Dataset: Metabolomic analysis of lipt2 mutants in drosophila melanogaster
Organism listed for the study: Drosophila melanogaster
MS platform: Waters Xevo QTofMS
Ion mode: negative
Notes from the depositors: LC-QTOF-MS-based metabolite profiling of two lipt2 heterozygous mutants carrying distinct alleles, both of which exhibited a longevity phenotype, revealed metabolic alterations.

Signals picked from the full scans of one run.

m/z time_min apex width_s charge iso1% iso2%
156.992 16.73 3.1e2 4 - - -
142.976 16.74 1.0e2 4 - - -
299.008 16.76 7.9e1 5 - - -
187.011 16.76 5.7e1 4 - - -
284.992 16.76 5.7e1 4 - - -
217.004 16.77 1.6e3 4 1 7 -
202.023 16.77 3.1e1 2 - - -
504.948 16.77 2.3e1 5 - - -
202.989 16.78 6.8e2 5 1 9 -
374.994 16.78 2.7e2 4 - - -
188.973 16.78 2.1e2 6 - - -
360.980 16.78 2.0e2 4 - - -
346.961 16.78 6.1e1 5 - - -
220.998 16.78 4.9e1 4 - - -
174.961 16.78 4.3e1 12 - - -
456.999 16.78 3.3e1 4 - - -
389.973 16.80 6.8e1 5 - - -
389.967 16.81 6.5e1 7 - - -
231.980 16.84 3.2e2 8 - - -
217.966 16.84 1.3e2 5 - - -
173.975 16.84 6.7e1 6 - - -
203.947 16.85 4.8e1 4 - - -
172.942 16.89 2.0e1 8 - - -
124.963 16.89 1.9e1 7 - - -
322.975 16.89 1.8e1 6 - - -
226.955 16.90 8.2e1 8 - - -
212.940 16.90 4.3e1 6 - - -
170.950 16.90 2.8e1 8 - - -
124.959 16.90 2.5e1 10 - - -
198.922 16.90 2.2e1 5 - - -
110.943 16.90 1.8e1 8 - - -
356.895 16.90 1.7e1 6 - - -
240.972 16.91 3.8e2 8 - - -
242.969 16.91 2.2e2 9 1 19 63
182.964 16.91 1.1e2 8 - - -
184.962 16.91 8.3e1 8 - - -
186.961 16.91 5.5e1 7 - - -
168.950 16.91 4.9e1 8 - - -
398.956 16.91 2.4e1 9 - - -
368.893 16.91 2.1e1 4 - - -
228.954 16.93 4.6e1 6 - - -
154.934 16.93 3.0e1 5 - - -
216.932 16.93 2.2e1 8 - - -
214.934 16.93 2.0e1 7 - - -
158.927 16.93 1.9e1 7 - - -
231.975 17.05 1.8e1 4 - - -
142.976 17.06 1.7e1 24 - - -
112.985 17.10 3.5e1 12 - - -
156.994 17.26 2.8e1 6 - - -
116.929 17.30 1.6e1 11 - - -
156.991 17.33 2.7e1 20 - - -
202.990 17.36 3.4e1 25 - - -
112.986 17.37 2.8e1 9 - - -
112.984 17.43 2.7e1 4 - - -
119.037 17.43 1.7e1 3 - - -
188.972 17.58 1.8e1 3 - - -
112.986 17.62 2.8e1 25 - - -
202.986 17.68 3.3e1 13 - - -
112.988 18.01 2.0e1 3 - - -
217.004 18.02 8.4e1 61 - - -
156.991 18.03 5.0e1 45 - - -
202.987 18.03 3.9e1 13 - - -
119.036 18.09 2.9e1 25 - - -
240.964 18.37 1.7e1 4 - - -
112.986 18.43 2.5e1 34 - - -
202.991 18.55 3.0e1 17 - - -
156.991 18.57 4.6e1 18 - - -
142.978 18.72 1.9e1 13 - - -
118.916 18.83 1.7e1 6 - - -
112.982 18.98 1.7e1 7 - - -
156.991 19.04 4.6e1 36 - - -
202.987 19.05 2.8e1 7 - - -
119.036 19.12 2.3e1 55 - - -
118.921 19.27 1.9e1 27 - - -
118.918 19.32 1.8e1 6 - - -
202.986 19.38 3.1e1 15 - - -
142.975 19.39 1.8e1 20 - - -
118.919 19.55 2.0e1 20 - - -
112.986 19.60 2.2e1 54 - - -
